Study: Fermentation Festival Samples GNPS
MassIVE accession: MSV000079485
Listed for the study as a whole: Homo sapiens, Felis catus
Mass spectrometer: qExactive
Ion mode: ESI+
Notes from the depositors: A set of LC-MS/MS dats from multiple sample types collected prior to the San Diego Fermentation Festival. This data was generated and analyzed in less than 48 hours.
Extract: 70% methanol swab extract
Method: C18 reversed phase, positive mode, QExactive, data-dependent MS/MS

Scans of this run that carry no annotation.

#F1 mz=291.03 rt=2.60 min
(105.034, 27)
(116.966, 7)
(220.992, 40)
(247.008, 100)
(261.023, 10)
(268.053, 4)
(273.023, 52)
(291.034, 49)

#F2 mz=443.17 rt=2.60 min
(105.034, 19)
(149.060, 79)
(187.008, 12)
(220.992, 5)
(233.078, 85)
(247.008, 26)
(273.023, 100)
(291.034, 97)
(295.101, 7)
(303.068, 5)
(339.091, 8)

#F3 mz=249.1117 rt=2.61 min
(129.070, 6)
(131.085, 11)
(157.064, 6)
(159.080, 29)
(161.096, 10)
(171.080, 5)
(187.075, 28)
(189.091, 15)
(199.076, 4)
(204.078, 12)
(216.078, 4)
(221.117, 5)
(231.101, 14)
(249.112, 100)

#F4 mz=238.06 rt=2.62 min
(105.034, 100)
(149.060, 58)
(150.984, 17)
(182.974, 5)
(194.974, 5)
(212.984, 18)
(220.989, 10)

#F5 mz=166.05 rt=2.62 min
(100.991, 8)
(105.034, 100)
(106.037, 7)
(119.002, 13)
(142.967, 4)
(142.979, 4)
(145.017, 11)
(163.028, 60)

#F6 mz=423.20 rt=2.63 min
(105.034, 6)
(107.049, 4)
(131.049, 6)
(149.060, 23)
(161.059, 9)
(163.075, 17)
(167.070, 100)
(181.086, 6)
(193.086, 22)
(231.090, 6)
(257.096, 5)
(301.122, 6)
(319.132, 9)
(405.188, 4)

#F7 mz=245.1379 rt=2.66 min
(107.086, 17)
(125.096, 100)
(135.080, 10)
(143.107, 5)
(153.091, 8)
(171.101, 35)
(189.112, 51)
(227.127, 24)
(245.138, 37)

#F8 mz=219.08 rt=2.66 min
(105.034, 100)
(119.002, 4)
(131.085, 6)
(143.036, 12)
(145.017, 10)
(149.060, 13)
(157.064, 5)
(159.080, 8)
(163.027, 45)
(174.067, 11)
(181.038, 7)
(189.091, 35)
(197.012, 4)
(201.091, 13)

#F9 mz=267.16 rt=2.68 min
(121.101, 9)
(123.080, 9)
(125.060, 9)
(149.096, 10)
(167.106, 12)
(189.127, 11)
(191.106, 19)
(197.117, 7)
(207.138, 10)
(209.117, 100)
(231.138, 12)
(249.112, 7)
(249.148, 26)
(267.157, 29)

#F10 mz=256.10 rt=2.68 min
(105.034, 100)
(106.037, 6)
(134.030, 4)
(143.036, 44)
(145.017, 11)
(149.060, 15)
(152.041, 12)
(163.028, 52)
(171.048, 7)
(181.038, 10)
(197.012, 8)
(227.058, 16)
(237.064, 5)
(245.069, 43)

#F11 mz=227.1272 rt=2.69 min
(107.086, 13)
(109.101, 9)
(111.044, 5)
(121.101, 16)
(125.096, 44)
(135.080, 7)
(135.117, 7)
(153.091, 4)
(153.127, 4)
(163.111, 10)
(171.101, 12)
(181.123, 6)
(189.112, 26)
(227.127, 100)

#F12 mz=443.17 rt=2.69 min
(105.034, 16)
(149.060, 75)
(187.008, 13)
(220.992, 5)
(233.078, 62)
(247.008, 25)
(273.023, 100)
(291.034, 93)
(295.101, 6)
(303.069, 5)
(339.091, 8)

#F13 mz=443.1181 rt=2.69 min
(105.034, 18)
(149.060, 78)
(187.008, 12)
(220.992, 5)
(233.078, 59)
(247.008, 26)
(273.023, 100)
(291.034, 95)
(295.101, 7)
(303.069, 5)
(339.091, 9)

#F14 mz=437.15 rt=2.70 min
(227.058, 21)
(245.069, 100)
(263.080, 55)
(267.054, 9)
(315.111, 8)
(419.136, 4)
(437.149, 20)

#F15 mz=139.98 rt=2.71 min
(116.966, 100)
(122.105, 7)
(125.023, 7)
(139.982, 69)

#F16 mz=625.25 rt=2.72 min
(227.058, 7)
(245.069, 44)
(263.080, 25)
(267.053, 12)
(315.111, 10)
(419.136, 4)
(437.148, 100)

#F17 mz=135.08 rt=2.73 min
(105.070, 4)
(107.049, 4)
(107.086, 29)
(109.065, 1)
(115.055, 3)
(117.070, 14)
(135.080, 100)

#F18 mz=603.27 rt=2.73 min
(227.058, 10)
(245.069, 84)
(263.080, 52)
(415.163, 100)

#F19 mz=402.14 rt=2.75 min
(105.034, 33)
(149.060, 15)
(167.070, 58)
(197.012, 17)
(208.056, 21)
(217.062, 32)
(222.072, 9)
(231.077, 35)
(240.083, 100)
(267.054, 21)
(267.088, 10)
(327.116, 17)
(331.113, 14)
(336.122, 30)

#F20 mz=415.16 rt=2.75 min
(105.034, 8)
(133.086, 8)
(167.070, 7)
(169.049, 24)
(170.057, 14)
(197.012, 8)
(227.058, 18)
(245.069, 100)
(261.042, 16)
(263.080, 59)
(267.053, 7)
(273.023, 7)
(291.034, 8)
(415.160, 8)

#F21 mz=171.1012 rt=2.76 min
(101.097, 4)
(107.086, 59)
(111.080, 7)
(125.096, 100)
(135.080, 12)

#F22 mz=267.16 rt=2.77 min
(105.034, 31)
(123.081, 24)
(125.096, 20)
(141.091, 15)
(149.096, 20)
(167.106, 19)
(189.127, 30)
(191.106, 36)
(207.137, 27)
(209.117, 100)
(231.138, 29)
(249.112, 20)
(249.148, 50)
(267.156, 40)

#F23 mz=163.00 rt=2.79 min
(100.991, 7)
(105.034, 17)
(116.966, 28)
(119.002, 9)
(139.982, 100)

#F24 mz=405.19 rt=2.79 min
(107.049, 5)
(131.049, 6)
(161.059, 9)
(163.075, 18)
(167.070, 100)
(181.086, 6)
(193.086, 23)
(405.187, 25)

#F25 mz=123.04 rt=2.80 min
(105.034, 100)

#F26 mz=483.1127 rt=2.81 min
(105.034, 11)
(149.059, 100)
(247.008, 9)
(273.023, 12)
(291.034, 10)
(361.075, 5)

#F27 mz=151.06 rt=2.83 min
(105.034, 69)
(106.037, 57)
(107.039, 100)

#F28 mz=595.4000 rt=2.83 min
(105.034, 20)
(139.038, 14)
(149.060, 27)
(151.039, 28)
(159.099, 13)
(167.071, 18)
(181.049, 52)
(229.800, 13)
(233.078, 57)
(301.069, 100)
(482.304, 16)

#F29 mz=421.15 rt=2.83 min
(105.034, 13)
(149.059, 42)
(167.070, 5)
(183.065, 9)
(211.063, 8)
(229.074, 100)
(247.085, 45)
(249.113, 5)
(267.053, 7)
(421.152, 15)

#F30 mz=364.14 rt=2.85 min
(105.034, 6)
(107.049, 100)
(133.065, 5)
(155.036, 5)
(158.996, 27)
(172.038, 4)
(177.007, 11)
(178.064, 7)
(185.046, 35)
(259.090, 9)
(267.054, 6)
(268.095, 17)
(281.070, 5)
(291.090, 40)

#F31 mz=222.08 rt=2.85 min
(103.024, 4)
(105.034, 100)
(147.050, 18)
(149.060, 27)
(162.090, 4)
(165.060, 9)
(176.106, 9)
(181.035, 10)
(191.076, 30)
(199.045, 9)
(207.050, 16)

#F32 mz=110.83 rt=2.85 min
(110.984, 2)
(111.044, 46)
(111.081, 100)
(111.108, 11)

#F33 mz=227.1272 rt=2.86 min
(107.086, 19)
(111.044, 17)
(111.117, 10)
(119.086, 16)
(121.028, 38)
(121.101, 100)
(135.117, 34)
(139.112, 32)
(145.101, 25)
(153.127, 16)
(163.111, 44)
(165.054, 12)
(181.122, 18)
(227.127, 11)

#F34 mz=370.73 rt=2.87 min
(102.068, 31)
(105.034, 9)
(124.081, 15)
(131.070, 5)
(133.086, 100)
(177.112, 16)
(283.027, 4)
(285.009, 11)

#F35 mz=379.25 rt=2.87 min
(102.068, 30)
(124.081, 17)
(131.070, 4)
(133.086, 100)
(146.093, 5)
(177.112, 22)

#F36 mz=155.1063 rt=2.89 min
(107.086, 5)
(109.101, 100)
(111.081, 16)
(113.964, 12)
(119.086, 10)
(137.096, 15)
(155.106, 17)

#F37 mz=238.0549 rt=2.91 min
(105.034, 6)
(116.966, 19)
(139.982, 18)
(150.091, 7)
(154.982, 5)
(168.102, 4)
(196.097, 4)
(197.027, 8)
(215.039, 89)
(238.055, 100)

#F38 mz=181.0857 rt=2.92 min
(105.034, 100)
(121.101, 5)
(123.044, 41)
(163.075, 4)
(171.065, 6)

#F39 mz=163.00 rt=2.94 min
(105.034, 30)
(116.966, 18)
(139.982, 100)

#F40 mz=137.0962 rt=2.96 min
(105.034, 3)
(107.086, 4)
(109.065, 12)
(109.101, 43)
(117.070, 2)
(119.086, 30)
(122.036, 5)
(137.096, 100)

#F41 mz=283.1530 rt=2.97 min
(107.049, 16)
(107.086, 12)
(121.029, 15)
(125.096, 12)
(135.117, 14)
(149.023, 36)
(163.111, 24)
(181.049, 15)
(205.122, 15)
(207.065, 14)
(223.132, 18)
(247.132, 21)
(265.142, 30)
(283.151, 100)

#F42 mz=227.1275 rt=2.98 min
(107.086, 14)
(109.101, 18)
(111.044, 84)
(111.081, 27)
(121.028, 100)
(121.101, 25)
(135.117, 39)
(145.101, 24)
(153.127, 67)
(163.111, 80)
(165.054, 31)
(181.122, 71)
(191.106, 33)
(227.127, 18)

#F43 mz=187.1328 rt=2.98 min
(105.070, 4)
(107.086, 5)
(109.101, 11)
(111.081, 6)
(123.117, 100)
(126.995, 9)
(133.101, 32)
(141.127, 5)
(145.064, 13)
(151.112, 7)
(159.080, 5)
(169.122, 6)
(187.131, 16)

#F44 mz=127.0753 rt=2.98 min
(109.065, 34)
(109.101, 100)
(127.075, 60)

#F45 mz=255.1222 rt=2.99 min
(105.034, 20)
(109.065, 4)
(121.028, 46)
(123.081, 7)
(141.091, 17)
(149.060, 100)
(151.075, 7)
(169.086, 65)
(179.070, 24)
(209.153, 10)

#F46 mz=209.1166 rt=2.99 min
(107.086, 34)
(109.101, 31)
(111.044, 100)
(111.081, 52)
(121.101, 25)
(133.101, 24)
(135.117, 43)
(145.101, 32)
(153.091, 32)
(153.127, 56)
(163.112, 65)
(181.122, 29)
(191.106, 43)
(209.116, 40)

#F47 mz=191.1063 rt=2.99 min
(107.086, 17)
(119.086, 12)
(121.101, 17)
(131.085, 27)
(133.101, 18)
(135.117, 17)
(139.982, 18)
(145.101, 42)
(147.117, 14)
(149.096, 16)
(163.111, 100)
(167.977, 34)
(173.096, 39)
(191.106, 100)

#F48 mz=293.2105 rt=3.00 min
(107.086, 97)
(109.101, 75)
(119.086, 66)
(123.080, 94)
(125.096, 75)
(127.112, 100)
(133.101, 86)
(135.080, 71)
(135.117, 68)
(147.117, 81)
(149.096, 74)
(153.091, 68)
(175.148, 63)
(275.200, 79)

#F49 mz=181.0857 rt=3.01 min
(105.034, 100)
(107.086, 5)
(111.081, 10)
(121.065, 4)
(121.101, 10)
(123.044, 78)
(135.080, 13)
(135.117, 7)
(145.101, 4)
(163.075, 11)
(163.111, 9)
(171.065, 4)
(181.086, 8)

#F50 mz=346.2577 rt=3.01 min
(107.086, 93)
(125.096, 100)
(127.075, 79)
(130.123, 87)
(143.107, 85)
(153.091, 67)
(155.106, 59)
(175.148, 75)
(184.133, 54)
(193.158, 79)
(211.133, 78)
(257.189, 62)
(275.200, 88)
(293.210, 50)

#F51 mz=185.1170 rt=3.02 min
(107.086, 15)
(111.117, 13)
(121.101, 100)
(125.060, 8)
(125.096, 4)
(131.086, 9)
(139.112, 52)
(149.096, 9)
(153.055, 14)
(167.107, 8)
(185.116, 9)

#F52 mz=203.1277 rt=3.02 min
(105.034, 5)
(107.085, 6)
(111.117, 11)
(121.101, 71)
(131.085, 7)
(138.986, 4)
(139.112, 100)
(149.096, 9)
(160.056, 4)
(185.117, 6)
(203.127, 37)

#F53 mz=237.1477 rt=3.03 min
(105.034, 26)
(109.065, 38)
(121.101, 25)
(127.112, 27)
(133.101, 31)
(137.060, 30)
(138.068, 34)
(139.075, 100)
(149.023, 26)
(149.096, 28)
(151.075, 63)
(152.047, 51)
(219.137, 61)
(237.147, 100)

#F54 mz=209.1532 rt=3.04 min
(107.086, 45)
(109.101, 91)
(111.081, 36)
(121.065, 26)
(127.075, 36)
(133.101, 61)
(135.117, 42)
(145.101, 32)
(149.060, 35)
(151.112, 37)
(153.091, 100)
(163.112, 38)
(173.132, 33)
(177.054, 44)

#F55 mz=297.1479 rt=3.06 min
(105.070, 7)
(107.049, 48)
(109.065, 6)
(121.065, 4)
(131.049, 8)
(133.065, 100)
(135.044, 13)
(137.060, 15)
(144.093, 5)
(147.080, 4)
(211.075, 17)
(225.091, 23)
(237.090, 9)
(279.137, 19)

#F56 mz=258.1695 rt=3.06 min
(104.071, 24)
(109.101, 13)
(119.086, 13)
(137.096, 22)
(155.106, 100)
(222.148, 8)
(240.159, 6)

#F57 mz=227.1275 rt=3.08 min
(107.049, 5)
(107.086, 19)
(109.101, 9)
(119.086, 9)
(121.101, 17)
(123.080, 6)
(127.075, 10)
(133.101, 5)
(135.117, 65)
(145.101, 29)
(163.111, 100)
(181.122, 20)
(209.117, 9)
(227.127, 73)

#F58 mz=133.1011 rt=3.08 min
(105.070, 90)
(131.085, 6)
(133.101, 100)

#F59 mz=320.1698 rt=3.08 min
(123.080, 100)
(183.101, 16)
(203.070, 14)

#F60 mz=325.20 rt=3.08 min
(107.086, 25)
(109.065, 35)
(119.086, 22)
(123.080, 45)
(125.096, 30)
(135.080, 22)
(149.096, 20)
(161.096, 21)
(205.122, 23)
(209.115, 28)
(265.104, 33)
(289.179, 41)
(307.189, 22)
(325.198, 100)

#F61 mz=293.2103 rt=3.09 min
(101.060, 56)
(105.070, 48)
(107.086, 75)
(109.101, 52)
(119.085, 52)
(123.080, 100)
(125.096, 90)
(127.112, 69)
(133.101, 50)
(135.080, 48)
(147.117, 59)
(149.096, 72)
(151.111, 81)
(275.200, 56)

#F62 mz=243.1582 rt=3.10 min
(105.070, 25)
(107.086, 36)
(109.065, 25)
(109.101, 24)
(123.080, 22)
(123.117, 32)
(133.101, 100)
(139.112, 31)
(151.111, 20)
(161.096, 32)
(173.132, 40)
(179.107, 24)
(191.143, 24)
(209.154, 22)

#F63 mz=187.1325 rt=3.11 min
(105.070, 7)
(107.086, 5)
(109.101, 10)
(111.081, 7)
(123.117, 100)
(133.101, 37)
(141.127, 6)
(145.065, 12)
(151.112, 8)
(169.122, 6)
(187.132, 23)

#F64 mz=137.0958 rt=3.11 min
(109.065, 10)
(109.101, 45)
(119.086, 36)
(137.096, 100)

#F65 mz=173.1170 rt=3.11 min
(101.060, 10)
(109.101, 98)
(113.060, 13)
(113.096, 47)
(119.086, 55)
(122.019, 10)
(127.112, 8)
(131.085, 55)
(137.096, 76)
(145.064, 10)
(145.101, 25)
(150.014, 22)
(155.106, 100)
(158.109, 14)

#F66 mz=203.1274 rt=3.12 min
(107.086, 7)
(111.117, 12)
(121.101, 77)
(131.085, 6)
(138.986, 4)
(139.112, 100)
(149.096, 10)
(185.117, 8)
(203.127, 35)

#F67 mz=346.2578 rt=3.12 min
(125.096, 14)
(130.122, 100)
(142.123, 12)
(155.107, 17)
(160.133, 17)
(173.117, 19)
(184.133, 31)
(196.133, 15)
(202.143, 19)
(211.133, 13)
(225.112, 12)
(305.049, 12)
(310.237, 12)
(328.248, 16)

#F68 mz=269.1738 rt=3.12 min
(107.086, 18)
(109.101, 14)
(119.086, 20)
(121.101, 16)
(123.080, 41)
(127.112, 22)
(137.096, 21)
(145.101, 18)
(155.106, 21)
(165.091, 25)
(170.057, 17)
(183.101, 100)
(233.153, 57)
(251.163, 15)

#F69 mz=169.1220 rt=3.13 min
(105.070, 21)
(107.086, 14)
(109.101, 17)
(111.081, 17)
(123.117, 100)
(127.112, 4)
(133.101, 37)
(141.127, 10)
(151.112, 13)
(169.122, 18)

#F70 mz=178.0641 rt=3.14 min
(107.049, 100)
(108.053, 5)
(119.049, 10)
(163.007, 8)
(169.059, 13)
(178.064, 17)

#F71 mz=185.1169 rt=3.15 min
(101.060, 4)
(107.086, 11)
(111.117, 13)
(121.101, 100)
(131.085, 7)
(139.112, 47)
(149.096, 5)

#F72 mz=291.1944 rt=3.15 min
(105.070, 20)
(109.101, 19)
(119.086, 28)
(133.101, 31)
(135.080, 48)
(137.096, 47)
(145.101, 39)
(147.117, 100)
(163.111, 19)
(173.132, 21)
(215.143, 44)
(255.173, 20)
(273.184, 44)
(291.194, 28)

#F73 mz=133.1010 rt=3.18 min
(103.054, 4)
(105.070, 100)
(131.086, 6)
(133.101, 94)

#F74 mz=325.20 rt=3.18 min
(107.049, 15)
(107.086, 17)
(109.065, 26)
(119.086, 16)
(121.065, 15)
(123.081, 23)
(125.096, 23)
(135.080, 17)
(153.091, 14)
(163.111, 14)
(271.168, 14)
(289.179, 31)
(307.186, 18)
(325.198, 100)

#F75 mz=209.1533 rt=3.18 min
(105.070, 22)
(107.049, 21)
(107.086, 65)
(119.086, 37)
(121.065, 44)
(121.101, 33)
(123.081, 20)
(133.101, 32)
(135.117, 100)
(145.101, 77)
(149.060, 47)
(151.112, 39)
(163.111, 95)
(177.054, 38)

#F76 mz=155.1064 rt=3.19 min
(101.060, 8)
(109.065, 5)
(109.101, 100)
(113.060, 14)
(113.964, 23)
(119.086, 33)
(127.112, 30)
(137.096, 32)
(155.106, 28)

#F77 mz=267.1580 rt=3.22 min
(101.060, 26)
(105.034, 100)
(119.086, 23)
(121.101, 31)
(123.044, 24)
(133.028, 34)
(171.116, 28)
(189.127, 29)
(191.106, 32)
(207.138, 23)
(209.117, 31)
(231.138, 28)
(249.148, 34)
(267.157, 45)

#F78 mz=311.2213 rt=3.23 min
(105.070, 52)
(107.086, 100)
(109.101, 46)
(123.080, 76)
(125.096, 95)
(127.112, 88)
(133.101, 48)
(147.117, 55)
(155.107, 53)
(165.127, 56)
(175.148, 68)
(189.127, 71)
(193.158, 76)
(275.200, 82)

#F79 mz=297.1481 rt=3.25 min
(107.049, 50)
(109.065, 11)
(117.070, 8)
(119.049, 9)
(120.057, 8)
(133.065, 100)
(135.044, 40)
(137.060, 48)
(144.093, 17)
(147.080, 9)
(225.091, 55)
(227.106, 13)
(279.137, 28)
(297.146, 14)

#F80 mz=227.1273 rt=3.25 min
(107.049, 6)
(107.086, 16)
(109.101, 8)
(119.086, 9)
(121.065, 4)
(121.101, 14)
(123.081, 4)
(133.101, 5)
(135.117, 60)
(145.101, 28)
(163.111, 100)
(181.122, 20)
(209.117, 6)
(227.127, 71)

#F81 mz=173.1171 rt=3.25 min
(101.060, 7)
(109.101, 64)
(113.060, 12)
(119.086, 37)
(127.112, 10)
(131.085, 5)
(137.096, 47)
(150.014, 6)
(155.106, 100)

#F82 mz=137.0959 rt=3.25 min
(107.086, 3)
(109.065, 10)
(109.101, 39)
(117.070, 2)
(119.086, 33)
(137.096, 100)

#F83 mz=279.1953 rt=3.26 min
(105.070, 11)
(107.086, 14)
(109.065, 59)
(111.081, 14)
(119.086, 10)
(125.096, 14)
(127.112, 25)
(137.096, 9)
(147.117, 10)
(149.023, 100)
(155.106, 23)
(175.112, 20)
(185.096, 9)
(193.158, 9)

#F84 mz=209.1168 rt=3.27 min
(105.070, 13)
(107.049, 18)
(107.086, 58)
(117.070, 18)
(119.086, 22)
(121.065, 18)
(121.101, 24)
(125.060, 9)
(133.101, 9)
(135.081, 7)
(135.117, 100)
(145.101, 73)
(149.059, 8)
(163.111, 88)

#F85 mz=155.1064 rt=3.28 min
(101.060, 13)
(109.101, 100)
(113.060, 18)
(113.964, 9)
(119.086, 32)
(127.112, 28)
(137.096, 38)
(155.106, 32)

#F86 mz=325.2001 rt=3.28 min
(107.049, 47)
(107.086, 29)
(109.065, 43)
(113.060, 48)
(119.086, 31)
(121.065, 28)
(123.081, 42)
(125.096, 37)
(133.101, 32)
(135.080, 29)
(181.049, 28)
(289.179, 69)
(307.188, 38)
(325.198, 100)

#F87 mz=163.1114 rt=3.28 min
(105.034, 5)
(116.966, 14)
(119.049, 5)
(139.982, 100)
(145.101, 5)
(163.111, 9)

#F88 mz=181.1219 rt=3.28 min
(107.049, 18)
(107.086, 53)
(111.044, 35)
(119.086, 17)
(121.065, 33)
(121.101, 58)
(135.080, 81)
(135.117, 92)
(139.982, 29)
(145.101, 49)
(163.075, 54)
(163.112, 100)
(171.065, 36)
(181.122, 95)

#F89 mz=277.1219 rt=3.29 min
(107.086, 2)
(109.065, 1)
(109.101, 2)
(119.086, 2)
(121.101, 3)
(149.132, 2)
(231.117, 8)
(236.083, 2)
(249.090, 19)
(249.127, 7)
(259.111, 24)
(262.098, 10)
(263.106, 3)
(277.121, 100)

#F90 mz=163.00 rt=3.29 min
(105.034, 5)
(116.966, 16)
(119.049, 7)
(139.982, 100)

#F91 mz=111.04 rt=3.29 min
(111.044, 32)
(111.081, 100)
